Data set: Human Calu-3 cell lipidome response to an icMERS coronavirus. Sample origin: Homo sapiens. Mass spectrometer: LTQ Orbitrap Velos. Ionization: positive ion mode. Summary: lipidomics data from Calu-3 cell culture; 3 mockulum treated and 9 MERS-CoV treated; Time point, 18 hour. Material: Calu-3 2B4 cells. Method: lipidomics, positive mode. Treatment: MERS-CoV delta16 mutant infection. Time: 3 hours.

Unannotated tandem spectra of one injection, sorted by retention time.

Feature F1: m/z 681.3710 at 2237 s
- 184.0703: 51
- 619.7150: 22
- 621.3740: 999
- 622.3890: 203
- 663.6763: 39

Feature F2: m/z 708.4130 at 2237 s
- 152.0218: 50
- 184.0730: 999
- 185.0773: 112
- 241.8306: 61
- 257.8178: 52
- 279.3017: 53
- 407.1527: 49
- 437.3343: 53
- 469.2311: 46
- 489.1687: 56
- 509.1833: 89
- 592.3321: 61
- 618.0897: 59
- 621.3141: 165
- 640.6627: 59

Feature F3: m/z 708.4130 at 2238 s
- 173.1472: 31
- 184.0643: 411
- 221.1725: 29
- 227.2224: 39
- 364.4039: 122
- 379.2232: 58
- 390.4196: 61
- 434.3360: 34
- 441.0780: 30
- 490.0220: 30
- 494.6852: 34
- 496.3966: 39
- 513.0881: 26
- 523.5264: 37
- 546.3545: 44
- 549.0858: 27
- 561.7364: 29
- 576.9235: 47
- 585.7335: 30
- 609.5961: 36
- 610.5298: 42
- 621.4520: 999
- 622.7910: 80
- 626.0239: 37
- 632.0840: 26
- 648.6705: 73
- 651.3755: 57
- 662.8361: 39
- 664.3845: 43
- 665.6180: 31
- 673.6357: 57
- 677.6295: 32
- 690.4548: 149
- 691.5718: 233
- 699.1276: 30
- 700.5966: 71

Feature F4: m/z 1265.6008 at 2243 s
- 643.4049: 583
- 644.3991: 999
- 645.3903: 621

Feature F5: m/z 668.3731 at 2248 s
- 272.2083: 22
- 335.1764: 27
- 336.1805: 35
- 337.1823: 30
- 510.1873: 94
- 511.1901: 163
- 566.2487: 56
- 567.2523: 143
- 622.3124: 113
- 623.3153: 999

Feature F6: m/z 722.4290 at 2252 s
- 184.0746: 676
- 185.0374: 272
- 410.7332: 200
- 450.4752: 88
- 467.8442: 158
- 468.5113: 295
- 473.5481: 92
- 496.3849: 384
- 503.7039: 119
- 567.9984: 95
- 581.4500: 173
- 597.7305: 109
- 610.1805: 103
- 618.3426: 117
- 621.4104: 277
- 622.4623: 325
- 623.4619: 998
- 624.5518: 182
- 629.0328: 89
- 637.7940: 129
- 638.4690: 110
- 639.9521: 170
- 643.4794: 90
- 659.7781: 127
- 661.5461: 386
- 662.5093: 214
- 665.3737: 100
- 666.4895: 82
- 677.6515: 137
- 678.4251: 119
- 679.3177: 135
- 680.6989: 121
- 687.4752: 209
- 704.6385: 667
- 705.5952: 999
- 714.7955: 106

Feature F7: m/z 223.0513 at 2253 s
- 95.0748: 26
- 109.1238: 30
- 141.1359: 143
- 143.1690: 58
- 157.1906: 111
- 159.0889: 266
- 168.1345: 29
- 181.2179: 39
- 182.9625: 71
- 187.1886: 79
- 195.1137: 38
- 205.0937: 999
- 206.1671: 28
- 207.0517: 79

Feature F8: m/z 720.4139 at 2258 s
- 183.9973: 173
- 364.3125: 51
- 439.4207: 21
- 605.8378: 38
- 621.3400: 999
- 622.5164: 49
- 627.5212: 21
- 635.7847: 25
- 660.8934: 26
- 689.7682: 27
- 701.6941: 22
- 702.5669: 105
- 703.6452: 35

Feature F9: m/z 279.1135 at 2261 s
- 81.0922: 31
- 120.9770: 45
- 124.9396: 22
- 135.1039: 25
- 137.0783: 25
- 148.9781: 216
- 151.0789: 23
- 159.0592: 30
- 163.0952: 27
- 165.1973: 25
- 167.0568: 156
- 172.1796: 27
- 177.0095: 23
- 187.1871: 120
- 193.0695: 78
- 203.1691: 41
- 205.0384: 999
- 213.1991: 27
- 215.1011: 376
- 216.0637: 29
- 222.2369: 36
- 223.0205: 860
- 224.1965: 26
- 225.1394: 28
- 233.2105: 52
- 237.1307: 25
- 243.2794: 54
- 244.2519: 22
- 251.3116: 29
- 261.2277: 295

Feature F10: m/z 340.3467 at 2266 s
- 213.2018: 24
- 228.2398: 25
- 242.2422: 31
- 269.2430: 21
- 270.2854: 26
- 284.3158: 31
- 303.3606: 39
- 305.3456: 481
- 323.3638: 999

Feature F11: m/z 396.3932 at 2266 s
- 99.0397: 25
- 109.1007: 44
- 128.9534: 98
- 129.0091: 31
- 141.9246: 32
- 143.0854: 38
- 147.0195: 72
- 159.0802: 191
- 175.0146: 62
- 195.0563: 70
- 205.0409: 99
- 223.0515: 999
- 226.1286: 30
- 227.8418: 31
- 239.0483: 71
- 241.0619: 247
- 284.3307: 58
- 296.9969: 28
- 297.0175: 28
- 378.3683: 39
- 380.2519: 34
- 396.3951: 35

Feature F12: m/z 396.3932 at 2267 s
- 109.0428: 110
- 110.1179: 74
- 133.0691: 75
- 151.1098: 87
- 152.0613: 62
- 159.0209: 121
- 169.0466: 65
- 175.0403: 57
- 204.9709: 115
- 223.0710: 999
- 223.9843: 54
- 227.8542: 64
- 234.2453: 86
- 241.0421: 119
- 243.2598: 51
- 258.0782: 63
- 271.2914: 56
- 283.1989: 56
- 284.2768: 139
- 294.0721: 90
- 303.1308: 61
- 311.0225: 58
- 312.1035: 107
- 314.1901: 57
- 321.3633: 83
- 324.2562: 168
- 336.3696: 137
- 337.3675: 89
- 339.1057: 96
- 352.1299: 70
- 354.3130: 91
- 361.3509: 107
- 366.7897: 85
- 368.4447: 106
- 378.4009: 936
- 379.4168: 315

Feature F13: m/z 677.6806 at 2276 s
- 321.3699: 20
- 338.3127: 479
- 339.3182: 999
- 340.3086: 496

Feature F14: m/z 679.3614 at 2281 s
- 183.9295: 229
- 228.1142: 92
- 259.0267: 92
- 327.3110: 118
- 343.2596: 122
- 354.2442: 89
- 359.3147: 89
- 368.9894: 135
- 373.2803: 119
- 407.1713: 122
- 493.5285: 122
- 495.4162: 125
- 505.4896: 95
- 509.5626: 111
- 517.2925: 168
- 549.5807: 122
- 560.2595: 99
- 561.1831: 93
- 581.7103: 243
- 594.5303: 402
- 595.2351: 119
- 599.4721: 174
- 605.3975: 319
- 612.9167: 99
- 613.7587: 96
- 617.0982: 91
- 619.1457: 529
- 621.4214: 128
- 634.1938: 412
- 637.1116: 217
- 644.0625: 386
- 660.6786: 140
- 661.5085: 855
- 662.4880: 999
- 669.9203: 167
- 670.8203: 101

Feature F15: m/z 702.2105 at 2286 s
- 223.1115: 178
- 244.1930: 80
- 297.1672: 71
- 306.2201: 76
- 315.0542: 57
- 335.2586: 47
- 355.1962: 70
- 364.6566: 90
- 371.2470: 448
- 372.1556: 76
- 429.1328: 469
- 445.1963: 999
- 467.4226: 49
- 484.3390: 119
- 503.4768: 52
- 519.2186: 78
- 534.4545: 68
- 559.5203: 77
- 566.4334: 44
- 570.4172: 52
- 582.6597: 87
- 617.1031: 163
- 618.1061: 56
- 622.6899: 95
- 640.1174: 224
- 641.4408: 47
- 642.6261: 208
- 643.5281: 45
- 644.5627: 149
- 651.0421: 66
- 658.3616: 59
- 667.1819: 886
- 684.6355: 227
- 685.3827: 481
- 686.0207: 68
- 694.5040: 61

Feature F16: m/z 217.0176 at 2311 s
- 111.1075: 197
- 114.9120: 76
- 119.0793: 23
- 128.9506: 73
- 133.0734: 55
- 141.9973: 25
- 147.1183: 46
- 155.0631: 697
- 156.0033: 28
- 157.0138: 478
- 158.0639: 53
- 161.0096: 59
- 172.1936: 62
- 173.0449: 815
- 175.2259: 187
- 177.0006: 51
- 189.1879: 41
- 199.0819: 999

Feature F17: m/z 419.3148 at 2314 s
- 71.0178: 55
- 85.1173: 204
- 113.0183: 84
- 126.9600: 621
- 141.0391: 79
- 148.9225: 59
- 261.0290: 117
- 275.0474: 999
- 279.1450: 28
- 289.1261: 120
- 293.1103: 259

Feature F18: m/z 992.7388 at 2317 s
- 241.0740: 110
- 259.2227: 175
- 273.2144: 187
- 277.2437: 131
- 291.2523: 311
- 295.3069: 225
- 309.2119: 150
- 351.3526: 147
- 355.3724: 240
- 389.2628: 137
- 465.5071: 127
- 503.4852: 107
- 515.4952: 108
- 519.5432: 239
- 521.5136: 201
- 529.4708: 210
- 589.3646: 113
- 609.6738: 127
- 613.6060: 278
- 623.5105: 109
- 627.6343: 526
- 631.5425: 999
- 641.5784: 339
- 645.6338: 316
- 649.6636: 287
- 659.5621: 301
- 663.5351: 187
- 677.6014: 124
- 815.5833: 120
- 847.7132: 107
- 850.8620: 111
- 903.8876: 121
- 921.8220: 176
- 948.7968: 151
- 974.5443: 128
- 975.8582: 460

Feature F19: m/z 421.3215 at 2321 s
- 85.0705: 329
- 86.1162: 67
- 113.1049: 88
- 127.0252: 477
- 128.1118: 408
- 129.0817: 102
- 149.1377: 127
- 165.1059: 86
- 207.2147: 75
- 233.0738: 83
- 239.0914: 75
- 251.2213: 88
- 263.1959: 149
- 275.1128: 306
- 276.2096: 597
- 277.1661: 999
- 283.1065: 75
- 291.2685: 201
- 293.1458: 102
- 294.2189: 100
- 295.1816: 237
- 309.1772: 122
- 321.1360: 111
- 355.3628: 120
- 361.2663: 165
- 363.2127: 138
- 364.1480: 79
- 376.2662: 216
- 377.3485: 80
- 378.9311: 85
- 385.7137: 138
- 386.3858: 71
- 396.0121: 91
- 403.3104: 800
- 404.3742: 386
- 413.0238: 132

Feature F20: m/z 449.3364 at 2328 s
- 123.0396: 57
- 137.1587: 45
- 153.0076: 41
- 161.8917: 54
- 163.1839: 52
- 196.1314: 31
- 226.1061: 50
- 251.2079: 46
- 267.1862: 46
- 279.2005: 54
- 288.1965: 47
- 307.2660: 71
- 309.3053: 81
- 312.1689: 52
- 323.1096: 34
- 333.3217: 33
- 344.0741: 29
- 351.3393: 31
- 361.3964: 31
- 364.9983: 50
- 375.4306: 46
- 376.3920: 47
- 378.6821: 69
- 388.4100: 42
- 389.3476: 124
- 391.2674: 173
- 393.1738: 697
- 399.4121: 33
- 405.1839: 41
- 413.4019: 103
- 414.1689: 48
- 419.8902: 34
- 421.4952: 62
- 431.3690: 999
- 432.4454: 87
- 433.2173: 134

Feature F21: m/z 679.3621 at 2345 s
- 183.9623: 458
- 266.0789: 83
- 283.3065: 95
- 285.1937: 123
- 315.3319: 93
- 333.1989: 162
- 335.1002: 86
- 337.3812: 142
- 388.1357: 162
- 419.2905: 129
- 431.8885: 196
- 458.4434: 182
- 473.4741: 206
- 505.4225: 145
- 521.6447: 92
- 537.2325: 83
- 547.7251: 97
- 549.5791: 150
- 563.7029: 168
- 568.1356: 174
- 569.7560: 89
- 576.1007: 85
- 589.5837: 99
- 594.1191: 501
- 605.4393: 401
- 615.6115: 86
- 619.2025: 660
- 621.7014: 555
- 633.5172: 131
- 635.2373: 448
- 636.4518: 228
- 653.6124: 104
- 657.9476: 93
- 661.5776: 434
- 662.6312: 999
- 667.8215: 278

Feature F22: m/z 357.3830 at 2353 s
- 97.0395: 25
- 123.1212: 35
- 128.9332: 51
- 137.0452: 127
- 153.1333: 43
- 163.1954: 52
- 169.0526: 68
- 171.9188: 58
- 189.2211: 79
- 211.1007: 45
- 217.1613: 161
- 219.1339: 24
- 225.1368: 32
- 231.2119: 147
- 238.9788: 37
- 243.1455: 46
- 265.1844: 141
- 269.1415: 53
- 269.9482: 49
- 273.1322: 119
- 277.3425: 37
- 283.0924: 87
- 291.3363: 42
- 297.1375: 194
- 298.1217: 34
- 299.9991: 86
- 312.2923: 999
- 315.2765: 57
- 316.2577: 26
- 322.3088: 60
- 326.1969: 27
- 327.3062: 51
- 339.3384: 546
- 340.2373: 227
- 341.2819: 240
- 349.6677: 103

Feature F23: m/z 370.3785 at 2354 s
- 195.0770: 22
- 201.9621: 22
- 203.1444: 27
- 296.3016: 27
- 310.2330: 22
- 311.3195: 21
- 314.3655: 68
- 326.0858: 43
- 329.0052: 124
- 352.3460: 999
- 353.3433: 151
- 355.0526: 142
- 362.0207: 33
- 370.3760: 819

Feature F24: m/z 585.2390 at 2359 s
- 211.1549: 259
- 340.0002: 179
- 565.8726: 28
- 567.2361: 152
- 568.2689: 999

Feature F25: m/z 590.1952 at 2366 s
- 307.0341: 42
- 334.2822: 50
- 361.4041: 33
- 396.3995: 39
- 460.1555: 32
- 505.1243: 145
- 505.9517: 60
- 528.5016: 39
- 530.4572: 42
- 531.5756: 82
- 532.4033: 65
- 536.5591: 50
- 544.0272: 46
- 546.1199: 152
- 547.0518: 31
- 554.6910: 41
- 555.5847: 35
- 571.5935: 288
- 572.5832: 311
- 573.5295: 999

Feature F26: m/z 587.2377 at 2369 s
- 211.1774: 129
- 212.1803: 47
- 213.2554: 24
- 341.9758: 98
- 526.6024: 21
- 568.8536: 64
- 570.1672: 999

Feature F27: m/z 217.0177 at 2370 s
- 111.0777: 258
- 114.0425: 67
- 115.0189: 92
- 129.1155: 26
- 130.0125: 23
- 147.1368: 82
- 155.0577: 934
- 157.0951: 249
- 158.0894: 75
- 158.9479: 24
- 170.2023: 20
- 171.1555: 42
- 172.1129: 21
- 173.0691: 954
- 175.1259: 57
- 199.0794: 999
- 200.0914: 157

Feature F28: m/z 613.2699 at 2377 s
- 189.1461: 91
- 205.1028: 78
- 207.1143: 124
- 221.0991: 72
- 239.1701: 125
- 280.1206: 89
- 294.2568: 87
- 312.0974: 96
- 345.2403: 190
- 355.1611: 88
- 356.2761: 144
- 357.1111: 550
- 358.0592: 447
- 365.3578: 77
- 371.3486: 172
- 373.1983: 119
- 411.1872: 78
- 440.3489: 98
- 465.5174: 99
- 478.6834: 137
- 479.2931: 72
- 483.3074: 111
- 493.2233: 174
- 528.1511: 285
- 529.0819: 522
- 538.5237: 143
- 549.4800: 162
- 553.3725: 443
- 555.5535: 175
- 580.2348: 121
- 585.6078: 204
- 586.6291: 79
- 594.7719: 249
- 595.6377: 999
- 596.5264: 748
- 604.9073: 516

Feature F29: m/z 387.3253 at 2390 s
- 122.1120: 25
- 145.0717: 46
- 150.9319: 23
- 173.0608: 119
- 183.0030: 20
- 187.1536: 49
- 195.1233: 24
- 201.0640: 999
- 202.0812: 153
- 203.1990: 20
- 213.1397: 24
- 219.0647: 120
- 243.1683: 100
- 255.1552: 33
- 277.2181: 33
- 283.0774: 40
- 287.2012: 20
- 295.1987: 68
- 313.2829: 49
- 327.1121: 50
- 328.1946: 20
- 331.1124: 100
- 341.4049: 35
- 343.9934: 20
- 352.4126: 114
- 357.2907: 24
- 369.3475: 306
- 370.3954: 221
- 378.2464: 54

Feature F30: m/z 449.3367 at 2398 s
- 123.0794: 74
- 136.0730: 65
- 151.0064: 73
- 179.1900: 54
- 197.0636: 64
- 222.1497: 60
- 239.1921: 99
- 245.1891: 103
- 263.1998: 55
- 265.2332: 107
- 279.1055: 57
- 281.1950: 100
- 290.9745: 81
- 295.2651: 126
- 307.3157: 142
- 310.3060: 100
- 328.9841: 62
- 334.2866: 62
- 335.2896: 56
- 361.2548: 124
- 365.0872: 171
- 367.0331: 113
- 375.3289: 56
- 389.3645: 292
- 390.3969: 134
- 391.3617: 148
- 392.2403: 60
- 393.1976: 603
- 394.1930: 59
- 404.7916: 79
- 407.4345: 56
- 413.4772: 184
- 421.4204: 120
- 431.3932: 999
- 432.3811: 224
- 433.1510: 128

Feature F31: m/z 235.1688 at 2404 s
- 95.0945: 58
- 104.9450: 26
- 113.0973: 22
- 119.0899: 146
- 124.0762: 74
- 129.0027: 72
- 132.9396: 35
- 135.0359: 72
- 137.1176: 74
- 147.0968: 38
- 150.0428: 32
- 151.1917: 101
- 157.0298: 36
- 161.1724: 33
- 162.1509: 34
- 163.1303: 39
- 163.8350: 34
- 165.1922: 66
- 172.1899: 94
- 175.1344: 241
- 177.0716: 197
- 179.2059: 459
- 180.1007: 55
- 193.0356: 910
- 194.0476: 45
- 207.2101: 256
- 217.2114: 999
- 218.0732: 165
- 218.7742: 32
- 220.2183: 34

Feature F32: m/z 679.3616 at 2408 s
- 184.2379: 141
- 293.1762: 115
- 311.2506: 85
- 363.0168: 157
- 373.3315: 159
- 421.4347: 124
- 433.4399: 87
- 461.5185: 101
- 465.4639: 116
- 491.5042: 151
- 506.1102: 87
- 509.2560: 231
- 513.1895: 165
- 520.4524: 74
- 550.5347: 105
- 557.5898: 326
- 569.2448: 154
- 581.3738: 77
- 590.6304: 116
- 591.3230: 134
- 594.0447: 147
- 594.9340: 100
- 597.2590: 174
- 603.6298: 110
- 605.5835: 77
- 608.6764: 143
- 619.5618: 179
- 622.0239: 167
- 623.5624: 611
- 624.8808: 129
- 635.3674: 488
- 636.7343: 136
- 642.8699: 199
- 657.8475: 312
- 661.5031: 999
- 662.5950: 977

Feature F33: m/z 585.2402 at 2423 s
- 133.0742: 73
- 203.1264: 53
- 211.1903: 161
- 282.2295: 64
- 299.2922: 302
- 308.3666: 57
- 309.1066: 63
- 329.2544: 61
- 340.1032: 143
- 381.2965: 59
- 423.4298: 49
- 435.3379: 87
- 436.9729: 51
- 445.4527: 92
- 446.6808: 105
- 453.1476: 55
- 467.3930: 63
- 468.2986: 54
- 495.0622: 62
- 497.2275: 66
- 499.0551: 50
- 500.3006: 239
- 511.8151: 90
- 523.2977: 70
- 525.5236: 185
- 526.2700: 171
- 527.3680: 52
- 539.4374: 65
- 540.8079: 81
- 549.6126: 203
- 550.3239: 74
- 553.7321: 51
- 565.1319: 75
- 566.5264: 209
- 567.5026: 814
- 568.3701: 999

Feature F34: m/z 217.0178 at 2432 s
- 83.1123: 36
- 85.0762: 25
- 95.0434: 109
- 115.0272: 61
- 123.0812: 81
- 128.9882: 133
- 130.0468: 58
- 135.0643: 28
- 144.0384: 23
- 155.1013: 999
- 157.0468: 742
- 158.0102: 80
- 173.0547: 878
- 174.9888: 62
- 189.1949: 28
- 199.1725: 911

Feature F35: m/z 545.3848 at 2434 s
- 171.1946: 41
- 218.2740: 57
- 223.1083: 86
- 225.1967: 45
- 245.9733: 54
- 251.2006: 82
- 272.0239: 57
- 279.0162: 40
- 283.2867: 43
- 309.2746: 45
- 357.7581: 45
- 375.3345: 55
- 394.2767: 56
- 398.4569: 54
- 408.4868: 42
- 414.4042: 57
- 427.9203: 59
- 432.4060: 49
- 433.4115: 67
- 444.5181: 59
- 445.6631: 66
- 454.5445: 83
- 460.1893: 158
- 461.2555: 87
- 475.5427: 46
- 484.0459: 43
- 485.4518: 163
- 487.0097: 455
- 488.2938: 92
- 501.4539: 119
- 509.3425: 203
- 510.4318: 91
- 526.5026: 36
- 527.6512: 999
- 528.5333: 357
- 539.4711: 148

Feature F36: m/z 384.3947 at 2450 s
- 91.0603: 77
- 103.0842: 96
- 105.0770: 57
- 119.0535: 74
- 128.9831: 112
- 130.0389: 47
- 131.1072: 77
- 145.1580: 60
- 155.9041: 80
- 159.1156: 57
- 169.1399: 48
- 171.2122: 91
- 173.0711: 50
- 179.0890: 47
- 181.1035: 129
- 215.2743: 48
- 223.2648: 54
- 225.1107: 72
- 227.0817: 93
- 233.0392: 45
- 240.9321: 52
- 264.2313: 50
- 282.2861: 61
- 291.1045: 54
- 293.2673: 46
- 296.3710: 58
- 301.3464: 70
- 310.3506: 200
- 311.3020: 47
- 323.3260: 999
- 324.2448: 181
- 325.2928: 91
- 327.1245: 96
- 349.2984: 114
- 366.4244: 593
- 367.3980: 292

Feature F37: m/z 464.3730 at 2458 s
- 379.0450: 31
- 406.4337: 26
- 417.8965: 38
- 419.2959: 999
- 446.4156: 141
- 447.3618: 123

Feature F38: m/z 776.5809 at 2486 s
- 183.9957: 999
- 421.4477: 22
- 465.3484: 24
- 575.3667: 20
- 577.6595: 141
- 591.6862: 298
- 652.4891: 21
- 692.4135: 23
- 714.1241: 22
- 717.5504: 63
- 731.3203: 32
- 741.7243: 24
- 745.1218: 31
- 758.6771: 810
- 759.6643: 73

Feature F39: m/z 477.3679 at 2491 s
- 212.9258: 29
- 271.0002: 44
- 307.2378: 94
- 311.3497: 34
- 317.3661: 37
- 361.0594: 49
- 368.2802: 26
- 373.3446: 37
- 376.2421: 25
- 383.4293: 49
- 391.1828: 49
- 391.8557: 30
- 393.0457: 141
- 395.0344: 47
- 401.1596: 56
- 403.3819: 30
- 405.3827: 60
- 407.3964: 37
- 409.7694: 42
- 412.2121: 26
- 415.3900: 47
- 417.1892: 81
- 419.3223: 187
- 420.4482: 84
- 421.1850: 32
- 429.4242: 52
- 431.2868: 133
- 431.9975: 65
- 432.9916: 60
- 433.7511: 30
- 434.6689: 32
- 436.7899: 29
- 441.3565: 77
- 451.1214: 44
- 459.4734: 999
- 460.2683: 409

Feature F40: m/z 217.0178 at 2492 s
- 109.0314: 21
- 111.0496: 53
- 114.9893: 38
- 118.9957: 62
- 128.9611: 22
- 129.9926: 39
- 147.1585: 35
- 155.0334: 938
- 156.1042: 44
- 157.0307: 508
- 173.0092: 883
- 175.1570: 199
- 175.9709: 23
- 189.0860: 72
- 199.0856: 999
- 200.0669: 116
- 215.0758: 82
